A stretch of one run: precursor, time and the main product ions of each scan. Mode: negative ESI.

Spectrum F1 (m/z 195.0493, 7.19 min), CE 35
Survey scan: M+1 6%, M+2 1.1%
Peak m/z = 59.0123,71.0122,72.9915,75.0071,85.0277,87.0071,89.0227,99.0069,111.0071,129.0175,141.0175,159.0284,177.0388,195.0493
RelativeIntensity = 11.9,9.4,5.9,100.0,4.8,11.0,15.4,5.1,3.2,23.2,5.0,4.3,27.0,74.0

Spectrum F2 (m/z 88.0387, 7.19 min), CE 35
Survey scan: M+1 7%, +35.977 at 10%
Peak m/z = 71.0123,88.0387
RelativeIntensity = 0.6,100.0

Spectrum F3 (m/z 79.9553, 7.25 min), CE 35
Peak m/z = 79.9557,79.9758,80.0349
RelativeIntensity = 100.0,1.5,0.7

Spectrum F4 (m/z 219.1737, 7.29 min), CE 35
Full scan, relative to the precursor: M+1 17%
Peak m/z = 219.0906,219.1740,219.2479,219.2708
RelativeIntensity = 1.3,100.0,0.7,0.7

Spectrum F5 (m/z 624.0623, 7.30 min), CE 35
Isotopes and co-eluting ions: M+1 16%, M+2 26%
Peak m/z = 124.0056,249.0208
RelativeIntensity = 100.0,10.8

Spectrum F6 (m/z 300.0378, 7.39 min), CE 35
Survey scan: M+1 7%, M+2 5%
Peak m/z = 71.0122,79.9556,87.0070,115.0019,124.0056,175.0230
RelativeIntensity = 4.0,4.1,3.4,16.8,100.0,24.9

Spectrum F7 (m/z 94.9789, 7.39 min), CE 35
Peak m/z = 76.9683,94.9789
RelativeIntensity = 100.0,80.4

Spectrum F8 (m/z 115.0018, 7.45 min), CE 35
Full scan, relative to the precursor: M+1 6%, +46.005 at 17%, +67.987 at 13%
Peak m/z = 59.0123,60.9915,71.0123,71.0485,72.0074,72.9682,73.0279,74.0229,99.0071
RelativeIntensity = 13.7,29.0,11.4,4.5,42.5,7.4,100.0,44.9,12.4

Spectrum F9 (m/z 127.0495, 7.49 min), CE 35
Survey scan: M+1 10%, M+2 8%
Peak m/z = 88.0387
RelativeIntensity = 100.0

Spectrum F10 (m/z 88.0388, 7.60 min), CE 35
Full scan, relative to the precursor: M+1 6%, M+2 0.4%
Peak m/z = 88.0157,88.0387,88.0594,88.0637
RelativeIntensity = 1.4,100.0,1.2,0.7

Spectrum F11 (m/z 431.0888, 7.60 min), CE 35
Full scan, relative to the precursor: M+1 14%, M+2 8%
Peak m/z = 74.0231,79.9556,99.0546,124.0056,128.0335,143.0443,146.0442,153.0653,160.0056,167.0443,177.0323,179.0444,210.0870,254.0770,272.0874,306.0747
RelativeIntensity = 7.1,3.8,4.3,100.0,25.4,44.8,4.5,3.2,12.0,3.4,3.9,11.4,12.1,7.8,7.1,5.4

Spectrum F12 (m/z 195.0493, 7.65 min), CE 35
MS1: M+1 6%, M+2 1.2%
Peak m/z = 59.0122,71.0121,72.9915,75.0071,85.0279,87.0071,89.0227,99.0071,129.0175,159.0282,177.0390,195.0493
RelativeIntensity = 11.1,11.3,6.2,100.0,6.3,15.1,8.3,21.1,47.5,19.7,4.6,63.9

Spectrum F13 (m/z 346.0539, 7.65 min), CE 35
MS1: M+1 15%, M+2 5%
Peak m/z = 78.9574,96.9679,124.0060,134.0454,150.9785,210.9998,346.0552
RelativeIntensity = 100.0,35.7,3.8,14.3,4.9,3.3,3.9

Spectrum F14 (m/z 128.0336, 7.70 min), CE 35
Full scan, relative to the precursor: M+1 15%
Peak m/z = 62.9626,70.0282,71.0233,72.0074,88.0387,95.0233,113.0339,114.0180
RelativeIntensity = 6.6,10.6,3.3,3.8,100.0,6.1,19.3,31.9

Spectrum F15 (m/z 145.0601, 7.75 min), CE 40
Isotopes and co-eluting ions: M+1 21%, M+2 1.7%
Peak m/z = 102.0543,103.0576,104.0610,129.0369,130.0402
RelativeIntensity = 12.4,100.0,18.9,34.1,25.0

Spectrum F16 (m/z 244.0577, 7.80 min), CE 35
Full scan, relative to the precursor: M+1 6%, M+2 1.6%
Peak m/z = 60.9915,78.9574,95.9601,96.9679,122.9835,138.9782,152.0101
RelativeIntensity = 61.6,100.0,28.7,73.4,25.3,3.1,19.1

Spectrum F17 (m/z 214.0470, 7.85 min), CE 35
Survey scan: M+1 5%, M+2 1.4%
Peak m/z = 78.9574,140.0100,152.9941,214.0471
RelativeIntensity = 60.6,100.0,26.0,38.4

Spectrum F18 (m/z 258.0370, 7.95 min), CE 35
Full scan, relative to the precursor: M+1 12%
Peak m/z = 74.0234,78.9577,102.0543,110.9842,128.0335,146.0441
RelativeIntensity = 8.2,7.7,27.6,8.1,32.9,100.0

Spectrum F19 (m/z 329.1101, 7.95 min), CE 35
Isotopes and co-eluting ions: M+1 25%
Peak m/z = 102.0543,128.0335,146.0441
RelativeIntensity = 29.2,35.4,100.0

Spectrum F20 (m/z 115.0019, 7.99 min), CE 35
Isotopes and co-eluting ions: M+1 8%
Peak m/z = 59.0122,60.9915,71.0123,71.0485,72.0074,72.0154,72.9683,73.0279,74.0229,76.0130,99.0069
RelativeIntensity = 8.1,24.8,13.0,8.8,12.4,4.8,7.6,100.0,14.0,5.7,8.3

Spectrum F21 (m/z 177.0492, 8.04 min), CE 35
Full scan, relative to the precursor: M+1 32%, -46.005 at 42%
Peak m/z = 58.9175,75.0068,87.0071,90.0455,90.9220,91.0490,92.0492,108.9331,135.0552,136.0389,161.0445
RelativeIntensity = 33.3,48.9,100.0,79.4,44.0,58.4,45.4,41.7,47.8,48.9,50.4

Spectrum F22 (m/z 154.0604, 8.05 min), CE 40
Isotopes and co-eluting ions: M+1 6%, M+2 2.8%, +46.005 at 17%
Peak m/z = 67.0285,71.0121,72.0074,78.9573,80.0363,81.0441,93.0441,108.0549,109.0390,110.0706,118.0394,136.0497,137.0338,154.0605
RelativeIntensity = 5.5,2.2,12.7,11.8,7.1,10.7,69.9,10.4,5.9,21.9,3.1,6.7,57.7,100.0

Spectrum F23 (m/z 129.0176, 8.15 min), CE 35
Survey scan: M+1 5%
Peak m/z = 71.0122,88.0387,114.0179,115.0019
RelativeIntensity = 12.0,100.0,6.3,28.6

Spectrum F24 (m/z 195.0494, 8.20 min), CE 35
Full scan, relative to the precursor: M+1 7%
Peak m/z = 59.0122,71.0122,72.9914,75.0071,78.9574,85.0278,87.0070,89.0227,99.0072,101.0225,107.0489,108.0441,111.0072,129.0177,152.0325,159.0277,177.0387,195.0494
RelativeIntensity = 5.8,12.1,7.0,100.0,5.2,7.1,8.0,15.5,15.7,3.8,3.1,4.2,4.3,36.1,3.9,13.0,12.0,68.8

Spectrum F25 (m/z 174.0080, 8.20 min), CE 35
Peak m/z = 58.0283,59.0123,59.0316,60.0156,60.0350,71.0122,72.0155,88.0387,89.0420,90.0457,97.9948,113.0421,114.0178,115.0021,115.0212,116.0053,116.0245,117.0088,130.0492,131.0526,132.0558,157.0325
RelativeIntensity = 27.6,19.2,11.2,5.7,6.9,6.9,6.0,100.0,86.0,11.9,4.4,6.8,11.3,12.5,16.7,14.2,4.8,3.8,7.6,30.7,10.4,5.6

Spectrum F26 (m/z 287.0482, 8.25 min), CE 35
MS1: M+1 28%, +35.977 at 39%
Peak m/z = 88.0386,112.1344,115.0020,132.0284,172.0088,224.9262
RelativeIntensity = 19.1,3.7,4.7,100.0,6.4,3.6

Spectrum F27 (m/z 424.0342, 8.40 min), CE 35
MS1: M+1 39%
Peak m/z = 78.9574,87.0070,111.0070,112.0074,129.0180,134.0454,147.0287,158.9237,172.0292,216.0195,272.9554,328.0420,408.0127
RelativeIntensity = 100.0,7.5,3.1,3.8,7.4,44.7,3.6,55.1,3.1,5.1,7.7,3.3,6.0

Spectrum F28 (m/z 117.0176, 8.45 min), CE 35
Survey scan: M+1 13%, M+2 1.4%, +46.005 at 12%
Peak m/z = 73.0278,74.0312,99.0070,117.0176
RelativeIntensity = 100.0,4.8,8.3,24.3

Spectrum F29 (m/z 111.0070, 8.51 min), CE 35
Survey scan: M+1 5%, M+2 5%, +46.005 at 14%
Peak m/z = 56.9520,68.9941,69.0329,85.0279
RelativeIntensity = 5.5,100.0,54.4,13.5

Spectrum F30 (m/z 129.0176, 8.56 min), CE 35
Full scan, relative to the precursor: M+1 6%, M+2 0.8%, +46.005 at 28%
Peak m/z = 71.0123,87.0434,88.0388,89.0418,113.0338,114.0180,115.0020
RelativeIntensity = 11.9,13.1,100.0,7.4,5.1,11.2,25.1

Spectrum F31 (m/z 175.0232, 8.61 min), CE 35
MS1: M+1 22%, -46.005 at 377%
Peak m/z = 69.0330,85.0277,87.0071,88.0104,113.0227
RelativeIntensity = 11.6,3.4,100.0,7.1,7.9

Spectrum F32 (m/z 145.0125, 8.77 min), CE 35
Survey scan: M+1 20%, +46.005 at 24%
Peak m/z = 57.0330,73.0279,101.0227,102.0259,145.0125
RelativeIntensity = 8.6,13.6,100.0,11.3,9.0

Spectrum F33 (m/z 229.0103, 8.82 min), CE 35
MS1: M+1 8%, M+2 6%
Peak m/z = 78.9574,91.2433,96.9679,138.9786,151.5462,176.4587
RelativeIntensity = 62.1,4.0,100.0,12.8,3.3,3.7

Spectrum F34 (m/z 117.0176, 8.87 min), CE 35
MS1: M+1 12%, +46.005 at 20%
Peak m/z = 60.9916,73.0279,74.0312,99.0070,117.0177
RelativeIntensity = 6.9,100.0,5.5,9.6,22.5

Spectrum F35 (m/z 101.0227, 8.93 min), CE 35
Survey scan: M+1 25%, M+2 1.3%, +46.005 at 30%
Peak m/z = 56.9942,57.0331,60.9915,73.0279,73.0389,101.0226
RelativeIntensity = 100.0,8.8,56.4,7.4,4.5,58.0

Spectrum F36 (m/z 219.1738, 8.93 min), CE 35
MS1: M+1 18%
Peak m/z = 78.9574,104.0334,200.9023,219.1740
RelativeIntensity = 8.3,0.5,0.6,100.0

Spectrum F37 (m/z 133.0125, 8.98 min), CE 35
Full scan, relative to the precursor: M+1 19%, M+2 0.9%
Peak m/z = 71.0122,72.0156,72.9915,89.0228,115.0020,116.0053,133.0124
RelativeIntensity = 42.8,3.8,9.3,7.0,100.0,11.5,39.1

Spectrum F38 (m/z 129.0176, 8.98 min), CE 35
Peak m/z = 57.0330,58.9923,59.0124,67.0173,68.9941,85.0279,87.9989,88.0389,101.0703,111.0433,129.0174
RelativeIntensity = 8.8,100.0,3.3,13.7,70.7,22.2,4.2,5.9,4.4,5.9,5.8

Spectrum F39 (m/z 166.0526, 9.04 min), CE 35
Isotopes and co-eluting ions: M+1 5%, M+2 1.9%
Peak m/z = 68.9941,79.9557,80.9634,122.0230,122.0312,166.0526
RelativeIntensity = 21.6,34.2,6.1,1.5,2.6,100.0

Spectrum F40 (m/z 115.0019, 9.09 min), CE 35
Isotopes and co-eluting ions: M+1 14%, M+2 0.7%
Peak m/z = 71.0122,72.0155,115.0020
RelativeIntensity = 100.0,6.1,11.9

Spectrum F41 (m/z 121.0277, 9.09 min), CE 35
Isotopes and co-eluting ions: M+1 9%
Peak m/z = 64.9527,79.9556,93.0329,121.0278
RelativeIntensity = 2.5,3.9,13.0,100.0

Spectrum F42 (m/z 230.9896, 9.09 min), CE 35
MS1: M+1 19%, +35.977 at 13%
Peak m/z = 71.0122,115.0020,133.0125
RelativeIntensity = 6.9,33.8,100.0

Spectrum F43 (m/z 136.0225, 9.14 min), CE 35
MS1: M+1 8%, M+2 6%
Peak m/z = 73.0189,73.9948,74.0224,74.9982,78.9574,91.0295,96.9679,109.9403,118.0120,119.0146,136.0224
RelativeIntensity = 30.2,4.6,12.3,5.5,31.3,4.6,3.8,14.6,100.0,4.3,41.7

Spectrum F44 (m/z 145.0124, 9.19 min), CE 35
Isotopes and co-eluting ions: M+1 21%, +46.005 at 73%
Peak m/z = 56.9942,57.0330,71.0122,71.0487,73.0278,74.0230,78.9574,83.0121,83.0484,86.0747,100.9837,101.0227,101.0590,102.0261,102.0542,127.1603,128.0336,145.0125
RelativeIntensity = 17.9,14.6,4.8,5.4,12.5,30.2,10.8,3.9,19.0,4.9,6.7,100.0,28.7,11.3,23.7,4.9,10.8,17.7

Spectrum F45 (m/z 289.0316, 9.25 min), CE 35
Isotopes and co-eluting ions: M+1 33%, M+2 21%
Peak m/z = 78.9574,87.0071,96.9679,129.0176,131.0814,132.0287,138.9788,190.9505
RelativeIntensity = 28.3,13.1,100.0,3.4,5.5,3.0,3.6,3.5

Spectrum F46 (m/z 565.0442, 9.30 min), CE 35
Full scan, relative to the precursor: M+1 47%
Peak m/z = 78.9574,96.9679,111.0184,138.9785,150.9788,158.9236,192.9887,210.9998,241.0105,272.9561,280.0211,305.0168,320.9756,323.0270,384.9824
RelativeIntensity = 100.0,56.1,10.9,6.2,6.8,16.6,3.2,16.6,22.9,15.5,10.1,3.5,6.8,52.2,7.4

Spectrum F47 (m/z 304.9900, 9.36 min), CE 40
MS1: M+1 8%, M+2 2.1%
Peak m/z = 57.0331,74.0230,75.0071,78.9574,85.0279,87.0071,89.0231,99.0546,118.0685,128.0338,129.0175,129.0372,135.0278,137.0327,143.0444,144.0485,147.0281,160.0055,299.0799
RelativeIntensity = 22.1,22.3,28.8,30.1,18.1,100.0,14.0,24.8,8.2,34.1,34.8,10.5,88.8,48.3,95.2,14.7,23.1,15.1,8.6

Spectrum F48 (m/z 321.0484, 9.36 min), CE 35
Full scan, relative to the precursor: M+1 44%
Peak m/z = 78.9574,84.9363,96.9680,126.0169,135.1604,138.9787,205.0502,291.9816
RelativeIntensity = 26.0,10.4,100.0,10.6,10.7,14.5,12.2,10.8

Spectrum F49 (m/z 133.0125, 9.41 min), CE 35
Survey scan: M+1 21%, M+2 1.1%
Peak m/z = 71.0122,72.0156,72.9915,89.0227,115.0020,116.0054,133.0124
RelativeIntensity = 48.2,3.4,9.9,7.3,100.0,11.8,35.3

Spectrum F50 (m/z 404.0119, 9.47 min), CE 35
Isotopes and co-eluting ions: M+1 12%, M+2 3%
Peak m/z = 79.9555,106.9791,124.0056,152.0006,195.9904
RelativeIntensity = 5.3,4.8,100.0,88.4,11.7

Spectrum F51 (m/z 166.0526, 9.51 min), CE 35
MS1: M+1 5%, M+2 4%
Peak m/z = 68.9941,79.9557,80.9635,122.0311,166.0526
RelativeIntensity = 15.6,35.7,2.9,1.6,100.0

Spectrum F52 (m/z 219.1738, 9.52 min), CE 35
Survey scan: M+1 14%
Peak m/z = 78.9572,219.1740
RelativeIntensity = 1.1,100.0

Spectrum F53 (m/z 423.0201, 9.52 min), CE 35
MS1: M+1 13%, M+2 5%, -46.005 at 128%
Peak m/z = 61.0087,99.0070,101.0035,143.0141,161.0246,189.0194,261.0416,279.0515,307.0464,325.1815
RelativeIntensity = 4.3,33.6,3.5,5.4,27.8,10.2,3.5,100.0,32.0,3.5

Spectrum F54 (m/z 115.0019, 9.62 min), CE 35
Peak m/z = 59.0122,60.9916,68.0706,72.9681,73.0278,74.9919,99.0071
RelativeIntensity = 11.0,33.9,5.9,19.7,100.0,6.5,10.4

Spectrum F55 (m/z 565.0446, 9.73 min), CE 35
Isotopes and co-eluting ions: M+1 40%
Peak m/z = 78.9574,96.9679,111.0183,138.9784,150.9785,158.9237,174.9789,176.9339,192.9893,210.9995,241.0104,272.9553,280.0217,305.0159,320.9764,323.0275,384.9821
RelativeIntensity = 100.0,64.6,9.5,7.6,7.6,22.1,3.4,3.1,3.8,20.1,21.3,23.0,9.3,3.4,7.5,56.0,9.2

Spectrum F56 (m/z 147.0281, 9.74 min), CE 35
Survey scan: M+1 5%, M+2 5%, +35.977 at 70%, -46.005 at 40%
Peak m/z = 59.0122,71.0122,75.0071,85.0278,87.0070,87.9494,102.9334,129.0178,135.9911,147.0274
RelativeIntensity = 51.0,30.9,33.6,48.9,49.6,16.5,20.5,35.5,18.5,100.0

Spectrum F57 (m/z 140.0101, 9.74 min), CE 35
Peak m/z = 78.9573,140.0096
RelativeIntensity = 100.0,6.7

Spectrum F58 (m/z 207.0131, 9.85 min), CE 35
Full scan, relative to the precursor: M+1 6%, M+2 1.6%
Peak m/z = 72.9915,75.0071,89.0227,117.0177,135.0281
RelativeIntensity = 3.1,33.4,8.5,3.3,100.0

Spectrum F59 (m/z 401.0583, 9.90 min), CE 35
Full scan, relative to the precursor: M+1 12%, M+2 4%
Peak m/z = 58.0283,96.0074,96.9584,96.9914,128.0335,146.0441,155.0445,182.0441,226.0343,285.0715
RelativeIntensity = 5.8,54.4,16.4,3.2,100.0,25.6,15.8,24.7,11.6,20.3

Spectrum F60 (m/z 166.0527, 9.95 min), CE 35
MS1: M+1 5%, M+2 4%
Peak m/z = 68.9941,79.9557,80.9635,166.0526
RelativeIntensity = 15.3,35.8,3.0,100.0

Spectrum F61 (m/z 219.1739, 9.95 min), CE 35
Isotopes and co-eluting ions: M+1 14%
Peak m/z = 219.0997,219.1343,219.1740,219.2082,219.2582
RelativeIntensity = 0.6,0.5,100.0,1.0,1.3

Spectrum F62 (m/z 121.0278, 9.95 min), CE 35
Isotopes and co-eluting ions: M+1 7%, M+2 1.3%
Peak m/z = 93.0328,94.9913,121.0278
RelativeIntensity = 12.7,9.8,100.0

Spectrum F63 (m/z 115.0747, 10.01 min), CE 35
Peak m/z = 59.0123,68.9944,71.0122,71.0489,74.9179,109.1336,115.0748
RelativeIntensity = 8.0,18.4,100.0,17.0,5.1,4.8,57.4

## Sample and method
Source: Mus musculus
MS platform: Thermo Q Exactive Orbitrap
Preparation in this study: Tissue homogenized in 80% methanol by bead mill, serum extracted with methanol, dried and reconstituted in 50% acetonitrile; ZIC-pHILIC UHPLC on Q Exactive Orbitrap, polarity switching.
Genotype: wild type dam
Material: fetal brain
Time: embryonic day 10
Health: normal pregnancy (euglycemic)
Treatment: 13C-glucose infusion of dam for 3 hours
Project: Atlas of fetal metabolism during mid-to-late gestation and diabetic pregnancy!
